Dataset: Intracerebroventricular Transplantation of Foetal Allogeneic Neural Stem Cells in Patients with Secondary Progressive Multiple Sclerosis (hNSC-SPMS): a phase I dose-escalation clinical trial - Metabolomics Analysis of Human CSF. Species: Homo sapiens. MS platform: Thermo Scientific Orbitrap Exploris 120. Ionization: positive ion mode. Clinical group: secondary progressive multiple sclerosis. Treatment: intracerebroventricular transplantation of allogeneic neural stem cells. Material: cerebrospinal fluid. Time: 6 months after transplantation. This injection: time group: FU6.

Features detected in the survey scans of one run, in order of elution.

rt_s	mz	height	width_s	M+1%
128	653.1248	4.1e4	4	-
128	151.1118	4.0e5	1	-
128	109.0650	2.1e5	1	-
128	447.3108	1.7e5	1	-
128	214.0896	1.2e5	1	-
128	429.0680	9.4e4	1	-
128	199.1806	9.1e4	2	-
128	112.5195	4.9e4	7	-
128	185.1152	4.7e4	2	-
128	709.0916	3.9e4	4	-
128	375.2119	6.7e5	1	17
128	443.1994	2.2e5	1	-
128	121.9663	1.8e5	8	-
128	385.1674	1.5e5	1	-
128	410.2596	1.2e5	2	-
128	511.1870	9.7e4	1	-
128	277.2161	9.5e4	1	-
128	411.1885	8.3e4	1	-
128	89.0084	5.3e4	3	-
128	404.3007	4.6e4	2	-
128	157.1223	4.1e4	3	-
129	209.1536	2.1e5	1	-
129	304.3000	1.8e5	2	-
129	241.0743	1.7e5	2	-
129	393.2977	1.0e5	3	-
129	258.2792	8.7e4	2	-
129	98.0137	6.3e4	6	-
129	703.2145	4.0e4	3	-
129	321.0860	6.4e5	1	-
129	778.2309	5.0e5	3	44
129	415.2116	3.1e5	1	-
129	192.1383	2.9e5	1	-
129	930.2266	2.2e5	6	88
129	215.1642	1.6e5	1	-
129	174.1277	1.4e5	8	-
129	150.0914	1.1e5	1	-
129	197.1536	9.6e4	1	-
129	131.9744	7.9e4	7	-
129	391.3329	5.0e4	5	-
129	536.1654	4.3e4	2	-
129	393.3302	8.3e4	3	-
129	432.0675	7.6e4	3	-
129	263.1616	6.6e4	2	-
129	227.1642	4.3e4	3	-
129	409.2562	5.7e5	2	-
129	485.1128	2.7e5	2	34
129	645.1870	2.2e5	3	55
129	211.1305	1.0e5	1	-
129	90.0084	8.0e4	2	-
129	265.1771	6.1e4	5	-
129	181.1223	5.8e4	2	-
129	339.2141	5.3e4	3	-
129	359.2406	4.7e4	3	-
130	777.2334	6.0e5	4	-
130	693.1174	4.0e5	5	55
130	688.1619	3.7e5	2	57
130	299.1829	3.3e5	9	14
130	929.2259	2.9e5	6	-
130	165.1386	1.7e5	2	-
130	406.3379	1.6e5	4	56
130	926.2707	1.3e5	2	56
130	640.2316	8.3e4	4	64
130	243.1955	5.9e4	1	-
130	595.2225	5.5e4	2	-
130	383.2590	5.4e4	4	-
130	169.1223	4.5e4	5	-
130	342.8688	4.0e4	1	-
130	311.1854	5.9e5	1	-
130	176.1070	4.6e5	1	-
130	431.0682	2.3e5	2	-
130	397.3326	1.5e5	4	44
130	359.0286	8.4e4	3	-
130	343.2857	5.9e4	4	-
130	433.0645	5.4e4	3	-
130	335.2194	5.3e4	16	-
130	279.1566	4.2e4	2	-
130	343.2664	4.2e4	3	-
130	333.2037	3.9e4	11	-
130	173.1648	6.7e5	1	-
130	111.1170	5.4e5	1	-
130	327.0082	5.3e5	1	-
130	329.0052	5.1e5	1	-
130	135.0030	3.7e5	1	-
130	113.9638	3.7e5	8	-
130	398.3408	1.5e5	3	-
130	453.1886	1.5e5	1	-
130	400.3380	4.1e4	6	-
130	110.5219	4.5e5	8	-
130	109.0226	3.3e5	8	-
130	407.3463	1.6e5	4	54
130	99.0138	1.3e5	4	-
130	384.3249	1.1e5	4	55
130	111.5220	8.3e4	9	-
130	77.9988	6.1e4	8	-
130	91.5047	4.1e4	3	-
131	209.1536	4.3e5	1	15
131	484.1160	1.9e5	1	-
131	449.0787	1.5e5	1	24
131	229.0681	8.2e4	1	-
131	113.0711	3.2e5	1	-
131	124.0871	2.1e5	2	-
131	213.1486	7.6e4	1	-
131	283.1904	4.1e4	5	-
131	488.3009	7.3e5	1	34
131	397.2012	7.0e5	1	24
131	119.0845	6.4e5	1	-
131	295.1177	5.4e5	1	-
131	299.1490	4.6e5	1	-
131	867.3721	4.2e5	1	60
131	119.0859	3.8e5	1	-
131	276.0956	3.7e5	1	-
131	235.1304	3.4e5	1	-
131	135.0805	3.0e5	1	-
131	573.1686	2.2e5	1	-
131	515.1367	2.1e5	1	-
131	499.2802	1.9e5	1	-
131	495.1522	1.7e5	1	-
131	501.2965	1.6e5	1	-
131	473.2647	1.6e5	1	-
131	641.1561	1.6e5	1	-
131	446.2536	1.4e5	2	-
131	483.2491	9.9e4	1	-
131	502.2797	8.3e4	1	-
131	545.2859	8.2e4	2	-
131	537.1185	6.5e4	1	-
131	135.0791	5.7e4	2	-
131	235.0691	7.2e5	1	21
131	357.0669	5.4e5	1	15
131	266.1387	3.1e5	1	-
131	391.0913	2.5e5	1	-
131	408.1180	2.4e5	1	-
131	243.5221	2.3e5	1	-
131	481.0613	1.7e5	1	28
131	445.0108	1.2e5	2	-
131	151.1118	1.2e5	2	-
131	299.0616	1.1e5	1	-
131	839.4192	7.2e4	1	-
131	745.1543	4.4e4	5	-
132	295.1904	7.4e5	1	-
132	271.1880	6.7e5	1	-
132	435.0554	3.1e5	1	-
132	223.0089	2.3e5	1	-
132	179.0927	1.4e5	2	-
132	249.2061	1.1e5	1	-
132	211.1693	1.0e5	1	-
132	163.0978	9.6e4	3	-
132	69.0446	8.2e4	2	-
132	283.0304	7.6e4	2	-
132	88.0758	7.1e4	3	-
132	68.9935	5.2e4	6	-
132	517.2915	4.3e4	1	-
132	67.0416	4.1e4	2	-
132	166.0975	4.0e4	6	-
132	80.0495	2.8e5	4	-
132	227.2005	8.0e4	2	-
132	496.3399	6.8e4	4	-
132	670.1566	5.9e4	3	-
132	100.1123	5.8e4	10	-
132	255.1955	5.3e4	1	-
132	781.2277	4.1e4	2	-
132	172.1696	2.6e5	1	-
132	171.1380	1.2e5	2	-
132	199.1229	8.0e4	1	-
132	284.9101	4.6e4	11	-
132	383.2589	4.4e4	2	-
132	95.0605	4.1e4	7	-
132	199.1693	4.0e4	7	-
132	853.2304	3.9e4	3	-
133	185.1356	7.3e5	1	-
133	423.1991	4.4e5	1	-
133	167.1251	4.2e5	1	-
133	113.0711	4.2e5	1	-
133	124.0871	3.1e5	1	-
133	780.1917	9.6e4	5	-
133	158.0964	7.3e4	10	-
133	229.1410	4.0e4	7	-
133	413.2875	6.5e5	1	20
133	704.1935	1.5e5	3	55
133	373.2948	9.5e4	1	-
133	99.0138	9.0e4	1	-
133	669.1565	7.4e4	4	-
133	799.1606	5.8e4	4	-
133	798.1628	5.6e4	4	-
133	859.1846	4.6e4	4	49
133	221.0995	4.2e4	1	-
133	924.2705	1.9e5	4	85
133	263.0815	1.3e5	1	-
133	440.8693	1.1e5	5	-
133	201.1849	1.0e5	2	-
133	488.8726	9.0e4	5	-
133	114.0735	5.2e5	1	-
133	783.1864	5.2e5	5	-
133	167.0554	2.7e5	1	-
133	930.2266	2.3e5	4	79
133	709.1480	1.8e5	5	55
133	149.0449	1.7e5	1	-
133	190.0713	1.5e5	1	-
133	610.1845	9.9e4	4	51
133	189.0917	8.7e4	1	-
133	786.1473	7.7e4	5	-
